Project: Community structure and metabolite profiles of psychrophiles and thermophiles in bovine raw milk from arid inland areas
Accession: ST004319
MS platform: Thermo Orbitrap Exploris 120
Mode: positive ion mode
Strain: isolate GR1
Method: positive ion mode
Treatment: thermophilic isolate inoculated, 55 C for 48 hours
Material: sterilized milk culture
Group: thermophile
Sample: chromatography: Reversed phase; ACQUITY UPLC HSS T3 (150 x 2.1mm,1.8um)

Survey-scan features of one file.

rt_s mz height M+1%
1 110.025 8.2e4 -
1 233.471 6.2e4 -
1 175.492 5.3e4 -
1 161.974 4.6e4 -
1 234.449 4.5e4 -
1 145.986 4.5e4 -
2 199.640 4.6e4 -
2 244.908 3.8e4 -
2 287.879 3.9e4 -
2 155.991 6.9e4 -
2 215.960 4.5e4 -
3 292.427 5.1e4 -
3 300.898 4.1e4 -
4 112.520 1.4e5 -
4 185.115 3.9e4 -
6 227.455 4.8e4 -
6 112.023 3.8e4 -
6 101.010 1.1e5 -
6 111.025 4.4e4 -
6 102.013 6.6e4 -
6 112.020 4.7e4 -
6 100.513 4.7e4 -
7 158.973 9.1e4 -
7 304.893 3.3e5 -
7 111.015 4.7e4 -
7 101.012 1.6e5 -
8 299.890 8.8e4 -
8 285.419 4.8e4 -
8 111.969 2.7e5 -
8 158.953 7.0e4 -
8 112.023 5.1e4 -
8 201.977 4.8e4 -
8 163.965 1.7e5 -
8 299.914 1.2e5 -
8 108.518 6.8e4 -
8 154.475 5.6e4 -
8 111.026 5.1e4 -
8 449.816 4.1e4 -
9 174.957 6.5e4 -
9 167.987 4.3e4 -
9 250.914 5.0e4 -
9 100.957 4.8e4 -
9 420.789 3.9e4 -
9 112.520 2.0e5 -
9 308.888 1.7e5 -
10 119.528 2.0e5 -
10 249.914 1.7e5 -
10 125.964 1.6e5 -
10 147.971 1.2e5 -
10 116.972 1.2e5 -
10 317.901 1.1e5 -
10 303.895 5.6e4 -
10 140.976 4.9e4 -
10 160.984 4.6e4 -
10 113.519 4.5e4 -
10 389.816 4.3e4 -
10 280.893 1.3e5 -
10 270.887 1.1e5 -
10 285.911 7.7e4 -
10 170.470 6.3e4 -
10 153.960 6.1e4 -
10 291.379 5.0e4 -
10 383.331 4.5e4 -
10 296.863 4.1e4 -
10 101.012 2.1e5 -
10 168.473 5.3e4 -
10 187.985 6.3e4 -
10 176.954 4.9e4 -
10 111.016 4.9e4 -
10 124.956 4.7e4 -
10 150.458 4.5e4 -
11 119.957 1.0e5 -
11 325.348 4.7e4 -
11 287.908 4.3e4 -
11 278.898 3.0e5 -
11 133.975 2.3e5 -
11 273.894 1.1e5 -
11 160.960 5.9e4 -
11 245.881 5.3e4 -
11 112.020 4.7e4 -
11 368.842 4.4e4 -
11 254.893 4.0e4 -
11 190.004 1.8e5 -
11 102.509 1.5e5 -
11 243.885 1.2e5 -
11 301.889 1.2e5 -
11 278.411 7.4e4 -
11 280.869 7.0e4 -
11 426.800 6.9e4 -
11 118.968 5.5e4 -
11 295.920 5.2e4 -
11 275.900 5.0e4 -
11 401.839 4.9e4 -
11 282.889 4.7e4 -
11 217.426 4.7e4 -
11 667.178 4.6e4 -
11 127.967 4.5e4 -
12 293.856 6.5e4 -
12 270.911 6.2e4 -
12 292.878 5.5e4 -
12 157.977 5.0e4 -
12 200.001 4.2e4 -
12 175.977 6.8e4 -
12 266.903 3.8e4 -
13 274.902 7.5e4 -
13 148.971 6.1e4 -
13 302.897 5.8e4 -
13 292.377 2.0e5 -
13 136.463 6.2e4 -
13 254.379 5.3e4 -
13 260.886 4.6e4 -
13 258.405 4.4e4 -
13 284.912 3.6e5 -
13 254.950 7.3e4 -
13 252.887 5.4e4 -
13 158.953 1.2e5 -
13 283.371 1.1e5 -
13 120.526 1.0e5 -
13 239.890 8.6e4 -
13 266.939 4.5e4 -
13 146.082 4.3e4 -
14 570.714 7.2e4 -
14 232.981 5.2e4 -
14 187.957 4.2e4 -
14 236.010 4.1e4 -
14 217.999 2.9e5 -
14 261.895 1.9e5 -
14 263.891 6.9e4 -
14 246.371 6.6e4 -
14 177.972 4.6e4 -
15 117.935 2.6e5 -
15 111.985 1.1e5 -
15 194.983 1.1e5 -
15 197.993 1.0e5 -
15 257.900 6.5e4 -
15 225.987 4.3e4 -
15 494.813 1.0e5 -
15 294.864 5.8e4 -
15 227.984 1.6e5 -
15 259.403 1.4e5 -
15 253.908 1.3e5 -
15 265.887 5.7e4 -
15 250.397 5.2e4 -
15 178.977 4.6e4 -
15 132.532 4.3e4 -
15 190.988 4.0e4 -
15 331.886 3.8e4 -
15 238.431 3.8e4 -
15 266.884 2.4e5 -
15 128.971 1.8e5 -
15 286.907 1.6e5 -
15 169.998 1.5e5 -
15 135.992 8.0e4 -
15 138.991 4.9e4 -
16 169.978 3.3e5 8
16 148.959 7.7e4 -
16 256.917 7.0e4 -
16 254.916 6.9e4 -
16 255.376 2.0e5 -
16 353.834 7.2e4 -
16 101.012 2.2e5 -
16 356.842 4.3e4 -
17 242.885 9.6e4 -
17 271.919 8.1e4 -
17 157.994 4.2e4 -
17 208.944 4.1e4 -
17 172.997 9.6e4 -
17 124.040 5.5e4 -
17 449.816 3.9e4 -
18 256.892 9.4e4 -
18 149.981 6.1e4 -
18 283.877 4.7e4 -
18 425.764 3.8e4 -
18 107.951 7.8e4 -
18 125.964 1.2e5 -
18 280.916 9.1e4 -
18 180.066 3.9e4 -
19 131.967 7.9e4 -
19 376.823 5.0e4 -
19 251.914 4.2e4 -
19 174.977 1.9e5 -
19 112.956 4.6e4 -
19 399.839 4.3e4 -
19 208.420 6.2e4 -
19 115.972 5.5e4 -
19 150.458 4.5e4 -
19 217.426 4.4e4 -
19 153.956 4.0e4 -
19 146.962 1.8e5 -
19 236.939 1.5e5 -
19 160.966 1.3e5 -
20 101.012 1.6e5 -
20 370.836 1.4e5 -
20 397.192 4.4e4 -
20 512.824 7.5e4 -
20 189.009 6.4e4 -
20 157.970 4.3e4 -
20 358.812 3.9e4 -
20 112.520 1.2e5 -
20 408.789 6.0e4 -
20 131.970 5.8e4 -
21 135.946 1.9e5 -
21 259.887 1.0e5 -
21 471.797 4.7e4 -
21 126.956 4.4e4 -
21 594.160 3.9e4 -
21 184.961 2.7e5 -
21 181.951 8.0e4 -
21 321.895 7.5e4 -
21 124.956 4.3e4 -
21 200.992 9.0e4 -
21 177.976 8.4e4 -
22 286.882 9.6e4 -
22 235.871 5.3e4 -
22 263.866 5.6e4 -
22 217.004 9.2e4 -
23 163.941 2.6e5 -
23 112.520 9.5e4 -
23 200.001 4.1e4 -
24 112.976 1.2e5 -
24 158.953 1.1e5 -
24 149.978 5.5e4 -
24 188.961 5.3e4 -
24 159.962 2.5e5 -
24 187.961 1.6e5 -
24 115.975 5.6e4 -
24 271.874 4.5e4 -
25 281.876 7.3e4 -
26 101.509 2.9e5 -
26 238.928 5.6e4 -
26 107.951 7.5e4 -
26 112.520 7.4e4 -
26 260.896 7.4e4 -
27 332.887 3.8e4 -
27 117.935 2.3e5 -
28 187.956 4.1e4 -
28 158.955 1.1e5 -
28 145.930 1.1e5 -
29 111.969 2.4e5 -
29 210.933 4.4e4 -
31 138.986 5.2e4 -
32 102.013 5.2e4 -
32 292.103 4.0e4 -
32 295.897 3.9e4 -
32 101.012 7.6e4 -
33 125.964 5.2e4 -
33 112.520 4.9e4 -
33 255.233 4.3e4 -
34 142.959 5.2e4 -
34 102.013 5.1e4 -
35 158.954 7.3e4 -
35 140.982 3.9e4 -
35 267.903 4.8e4 -
36 101.012 7.7e4 -
36 125.964 6.1e4 -
36 112.520 5.1e4 -
36 178.123 6.0e4 -
37 125.964 9.3e4 -
37 324.218 5.8e4 -
37 235.961 7.4e4 -
38 123.040 2.1e5 -
38 127.972 5.7e4 -
38 116.962 2.0e5 -
38 125.965 1.1e5 -
38 114.967 7.6e4 -
38 170.488 1.2e5 28
38 184.486 9.0e4 -
39 255.939 8.8e4 -
39 175.481 7.2e4 -
39 181.997 6.1e4 -
39 303.922 5.6e4 -
39 249.958 5.4e4 -
39 101.509 2.6e5 -
39 142.992 1.6e5 -
39 307.891 1.3e5 -
39 290.888 7.1e4 -
39 326.938 4.4e4 -
39 263.947 4.1e4 -
39 152.036 3.1e5 9
39 250.961 3.1e5 18
39 227.945 2.3e5 27
39 100.967 1.7e5 -
39 111.010 1.6e5 -
39 134.973 1.6e5 -
39 258.938 1.1e5 -
39 188.979 1.1e5 -
39 285.910 1.1e5 -
39 120.027 1.0e5 -
39 140.986 8.6e4 -
39 209.935 6.6e4 -
39 141.994 6.2e4 -
39 262.894 5.0e4 -
39 134.991 4.8e4 -
39 140.976 4.4e4 -
40 141.051 2.8e5 13
40 242.000 2.5e5 20
40 146.030 2.3e5 -
40 276.948 1.4e5 -
40 299.965 1.1e5 -
40 292.926 1.1e5 -
40 265.016 1.1e5 -
40 279.896 9.2e4 -
40 136.008 8.6e4 -
40 234.962 8.3e4 -
40 251.900 7.5e4 -
40 257.940 7.0e4 -
40 175.955 6.8e4 -
40 259.937 5.8e4 -
40 221.931 5.8e4 -
40 394.849 5.7e4 -
40 130.492 5.6e4 -
40 168.051 5.1e4 -
40 120.526 4.7e4 -
40 118.968 4.3e4 -
40 202.896 4.2e4 -
40 203.995 3.8e4 -
40 274.915 3.0e5 -
40 149.953 2.5e5 -
40 169.046 2.3e5 -
40 139.018 2.2e5 -
40 124.041 2.1e5 -
40 118.984 1.1e5 -
40 167.964 9.5e4 -
40 249.926 9.5e4 -
40 117.980 8.3e4 -
40 147.990 7.8e4 -
40 143.002 7.1e4 -
40 251.930 6.6e4 -
40 138.511 5.9e4 -
40 240.953 5.9e4 -
40 111.039 5.7e4 -
40 118.035 5.6e4 -
40 315.942 5.6e4 -
40 280.994 5.3e4 -
40 198.941 4.9e4 -
40 235.953 4.4e4 -
40 169.961 4.3e4 -
40 370.356 4.3e4 -
40 291.928 4.3e4 -
40 238.944 4.1e4 -
40 257.978 3.0e5 13
40 214.918 1.8e5 -
40 216.951 1.5e5 -
40 190.980 1.3e5 -
40 127.003 1.2e5 -
40 192.977 7.7e4 -
40 117.491 7.5e4 -
40 196.928 6.7e4 -
40 198.929 6.6e4 -
40 171.006 6.3e4 -
40 182.903 6.0e4 -
40 169.932 4.7e4 -
40 275.912 4.6e4 -
40 117.998 4.3e4 -
41 271.917 3.6e5 9
41 255.945 3.6e5 -
41 232.929 3.0e5 -
41 237.909 2.8e5 -
41 266.939 2.3e5 -
41 110.542 2.3e5 -
41 162.008 2.1e5 -
41 102.970 1.8e5 -
41 151.950 1.8e5 15
41 293.899 1.4e5 -
41 230.890 1.1e5 -
41 392.816 1.0e5 -
41 197.927 1.0e5 -
41 104.031 6.4e4 -
41 157.974 6.4e4 -
41 171.933 6.4e4 -
41 195.969 6.1e4 -
41 116.491 5.7e4 -
41 194.976 5.3e4 -
41 228.914 5.3e4 -
41 119.014 5.2e4 -
41 130.526 4.2e4 -
41 201.929 4.0e4 -
41 177.008 3.9e4 -
41 102.536 1.6e5 -
41 199.928 1.5e5 -
41 185.024 1.5e5 -
41 219.898 1.5e5 -
41 142.978 1.3e5 -
41 116.002 8.0e4 -
41 195.927 7.2e4 -
41 126.984 4.5e4 -
41 117.992 3.9e4 -
41 129.979 2.6e5 -
41 247.893 2.2e5 -
41 248.901 1.7e5 -
41 316.915 1.1e5 -
41 118.491 7.9e4 -
41 279.925 5.3e4 -
41 218.985 5.1e4 -
41 142.034 5.0e4 -
41 154.486 4.7e4 -
41 105.492 4.6e4 -
41 220.907 4.4e4 -
41 116.992 4.3e4 -
41 250.940 7.3e4 -
